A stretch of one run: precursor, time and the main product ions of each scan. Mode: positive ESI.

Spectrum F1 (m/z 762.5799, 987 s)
621.5238 (100) | 704.5372 (68) | 577.4987 (41) | 184.0497 (32) | 744.4001 (26) | 563.6171 (21) | 550.3542 (21) | 450.3578 (16) | 476.3378 (14) | 718.9117 (11) | 576.4852 (9) | 703.4855 (7) | 701.5491 (7) | 702.7821 (6)

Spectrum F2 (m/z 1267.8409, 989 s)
1193.8978 (100) | 1212.0088 (89) | 1193.1180 (70) | 1192.0116 (64) | 873.3856 (58) | 1210.9207 (57) | 1051.8154 (50) | 649.3086 (47) | 1207.4308 (43) | 1117.8759 (39) | 1107.7970 (39) | 730.6845 (39) | 748.5551 (37) | 899.6290 (34)

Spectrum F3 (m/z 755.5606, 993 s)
184.0746 (100) | 570.5513 (45) | 185.0781 (13) | 755.5693 (6) | 222.0144 (4) | 225.2221 (3) | 272.2969 (3)

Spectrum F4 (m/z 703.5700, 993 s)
184.0745 (100) | 185.1267 (42) | 685.6675 (15) | 186.0930 (14)

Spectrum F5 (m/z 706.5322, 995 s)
184.0746 (100) | 185.0782 (27) | 186.0789 (12)

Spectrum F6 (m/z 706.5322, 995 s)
184.0434 (100) | 185.0303 (32) | 186.0462 (14)

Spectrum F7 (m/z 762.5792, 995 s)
184.0746 (100) | 621.4907 (17) | 337.2739 (6) | 606.3052 (4) | 755.5284 (3) | 266.0246 (3) | 548.6838 (3) | 727.7083 (3) | 157.8560 (3) | 114.0630 (3) | 709.2330 (3) | 160.0802 (3) | 449.2713 (3) | 268.8677 (3)

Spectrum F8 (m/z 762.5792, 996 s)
621.4910 (100) | 184.0196 (15) | 703.5834 (12) | 577.5932 (11) | 704.6344 (7) | 762.5887 (5) | 550.4046 (4) | 744.5258 (3) | 563.5420 (3) | 732.2463 (3)

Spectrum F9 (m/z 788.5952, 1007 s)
730.5663 (100) | 603.5515 (64) | 647.6187 (31) | 729.5403 (26) | 728.5978 (21) | 577.5546 (20) | 770.5967 (17) | 184.0333 (16) | 589.7329 (10) | 769.7191 (9) | 771.5665 (8) | 313.3825 (6) | 605.7372 (5) | 534.2859 (5)

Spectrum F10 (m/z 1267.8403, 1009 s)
1097.5951 (100) | 1041.6931 (67) | 1153.8569 (53) | 1040.6718 (41) | 985.6343 (33) | 856.0339 (27) | 752.4887 (19) | 787.6130 (18) | 901.9323 (16) | 749.1721 (11) | 1207.8835 (11) | 994.5085 (10) | 1249.7791 (10) | 1095.6700 (10)

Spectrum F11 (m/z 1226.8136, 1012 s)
1153.7059 (100) | 1097.6431 (75) | 1152.9766 (43) | 1041.6115 (32) | 1096.9327 (25) | 1040.9612 (10) | 985.3806 (9) | 931.5717 (8) | 1151.6664 (6) | 1095.8043 (3)

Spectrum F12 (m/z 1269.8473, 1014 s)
1042.5328 (100) | 1209.8506 (43) | 987.4824 (43) | 1098.7709 (37) | 1097.4670 (36) | 932.7206 (31) | 1043.5553 (31) | 838.5181 (26) | 985.5282 (24) | 1041.4973 (19) | 961.6076 (18) | 666.6848 (13) | 931.9542 (12) | 875.4686 (12)

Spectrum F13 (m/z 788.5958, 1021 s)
184.0746 (100) | 368.2033 (7) | 746.9486 (5) | 773.7936 (5) | 671.8492 (4) | 263.7762 (4) | 324.3260 (4) | 517.3285 (4) | 100.9613 (4) | 137.1541 (4) | 90.9558 (4) | 106.1171 (4) | 109.8612 (3)

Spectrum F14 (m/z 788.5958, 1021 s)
730.6223 (100) | 603.5770 (79) | 184.0988 (23) | 729.6394 (18) | 647.5322 (16) | 771.7875 (10) | 770.7912 (9) | 601.5944 (9) | 706.5249 (8) | 602.5050 (6) | 745.4374 (5) | 577.8421 (5) | 504.3729 (5) | 769.7517 (5)

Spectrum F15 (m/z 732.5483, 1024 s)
184.0457 (100) | 185.0498 (30) | 186.0477 (11)

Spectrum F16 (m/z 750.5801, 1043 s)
565.6090 (100) | 692.5471 (82) | 609.5790 (77) | 184.0458 (74) | 691.3965 (43) | 577.6306 (39) | 437.3966 (23) | 707.6147 (15) | 495.2646 (10) | 200.9863 (9) | 429.3694 (9) | 353.0333 (8) | 473.3215 (7) | 689.9067 (7)

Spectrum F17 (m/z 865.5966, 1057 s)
680.6472 (100) | 847.6431 (21) | 680.0010 (20) | 780.5850 (9) | 856.2867 (4) | 767.4100 (4) | 788.6474 (4) | 761.7689 (4) | 778.6144 (4) | 831.7125 (3)

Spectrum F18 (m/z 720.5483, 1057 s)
184.0746 (100) | 185.0783 (27) | 186.0791 (11) | 720.5511 (6)

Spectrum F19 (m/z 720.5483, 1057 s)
184.0286 (100) | 185.0267 (29) | 186.0322 (12)

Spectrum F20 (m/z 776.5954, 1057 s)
184.0746 (100) | 577.5245 (15) | 591.5402 (10) | 463.2222 (9) | 437.2090 (6) | 208.0001 (6) | 200.9557 (5) | 324.0401 (5) | 296.1773 (4) | 251.0957 (3) | 265.2540 (3) | 95.0863 (3) | 361.9104 (3) | 703.6903 (3)

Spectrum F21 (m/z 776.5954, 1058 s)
577.5546 (100) | 591.5572 (71) | 718.5690 (31) | 603.5892 (31) | 717.5357 (23) | 437.3253 (12) | 184.0403 (12) | 733.6054 (9) | 635.5309 (6) | 523.5020 (5) | 455.3506 (4) | 524.5735 (4) | 593.6002 (4) | 759.5269 (4)

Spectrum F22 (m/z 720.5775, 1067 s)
184.0075 (100) | 185.0072 (22) | 702.5029 (21) | 336.1907 (20) | 596.4964 (12) | 385.2641 (11) | 186.0646 (4)

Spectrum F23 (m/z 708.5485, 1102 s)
184.0746 (100) | 185.0781 (28) | 186.0789 (12)

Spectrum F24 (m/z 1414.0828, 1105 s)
707.5316 (100) | 706.5173 (61) | 708.5216 (54) | 721.5548 (14) | 722.6564 (8) | 720.4932 (7) | 890.5649 (6) | 1355.1309 (5) | 891.5513 (5) | 889.5745 (3)

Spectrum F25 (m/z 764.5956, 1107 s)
184.0746 (100) | 104.1076 (15) | 623.5069 (11) | 339.2918 (6) | 746.5600 (3)

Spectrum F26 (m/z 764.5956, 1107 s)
623.5315 (100) | 706.5650 (32) | 184.0396 (19) | 746.7350 (18) | 579.6471 (8)

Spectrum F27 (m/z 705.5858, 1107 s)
184.0746 (100) | 185.0781 (27) | 186.0789 (12)

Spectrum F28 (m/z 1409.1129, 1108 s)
889.6088 (100) | 706.4965 (84) | 703.5908 (68) | 888.7704 (17) | 720.5330 (9) | 717.5532 (3)

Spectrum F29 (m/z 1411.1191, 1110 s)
890.5707 (100) | 707.5854 (82) | 891.6361 (79) | 704.5678 (71) | 889.4739 (58) | 706.5558 (52) | 708.5106 (47) | 705.5957 (42) | 703.5886 (38) | 720.5505 (5) | 721.5971 (5) | 887.7632 (4) | 722.5701 (4) | 686.8558 (3)

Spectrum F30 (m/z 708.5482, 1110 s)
184.0746 (100) | 185.0781 (28) | 186.0790 (12)

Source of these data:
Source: Homo sapiens
Acquired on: LTQ Orbitrap Velos
Strain: HEK293T
Time: 48 h
Material: cells
Treatment: viral protein orf8 plasmid
Title: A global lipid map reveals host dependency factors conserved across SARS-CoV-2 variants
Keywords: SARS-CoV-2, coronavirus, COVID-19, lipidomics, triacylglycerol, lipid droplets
